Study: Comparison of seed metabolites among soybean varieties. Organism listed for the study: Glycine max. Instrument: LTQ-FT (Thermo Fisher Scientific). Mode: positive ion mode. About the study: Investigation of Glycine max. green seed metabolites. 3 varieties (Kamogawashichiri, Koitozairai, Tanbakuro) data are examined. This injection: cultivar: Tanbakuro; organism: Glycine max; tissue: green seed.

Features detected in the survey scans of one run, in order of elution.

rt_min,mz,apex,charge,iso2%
33.57,715.609,8.3e2,-,-
33.62,266.232,3.8e3,-,-
33.62,235.177,2.6e3,-,-
33.62,380.038,1.9e3,-,-
33.66,379.031,9.5e2,-,-
33.71,762.451,5.0e3,-,-
33.71,1042.557,4.8e3,-,-
33.71,659.364,4.7e3,-,-
33.71,1048.563,4.0e3,-,-
33.71,907.506,3.7e3,-,-
33.71,519.732,2.5e3,-,-
33.71,863.515,2.3e3,-,-
33.71,519.724,1.9e3,2,-
33.71,1102.581,1.6e3,-,-
33.71,1039.773,1.6e3,3,-
33.71,519.740,1.5e3,-,-
33.75,764.209,4.6e3,-,-
33.75,1039.375,4.4e3,-,-
33.75,1039.315,3.5e3,3,-
33.75,1039.341,3.3e3,3,-
33.75,519.766,3.2e3,2,-
33.75,1039.280,2.6e3,-,-
33.75,1039.247,2.4e3,2,-
33.75,1040.909,2.4e3,2,-
33.75,1041.633,1.9e3,-,-
33.75,520.007,1.8e3,-,-
33.75,519.748,1.8e3,-,-
33.75,249.202,1.4e3,-,-
33.75,377.030,8.8e2,-,-
33.80,762.212,4.6e3,-,-
33.80,1040.137,2.7e3,-,-
33.80,267.236,2.5e3,-,-
33.80,810.962,1.7e3,-,-
33.80,1040.808,1.2e3,-,-
33.80,761.473,1.1e3,-,-
33.80,380.027,1.1e3,-,-
33.84,1046.556,4.8e3,2,-
33.84,1048.061,3.5e3,-,-
33.84,266.228,1.4e3,-,-
33.89,266.226,1.2e3,-,-
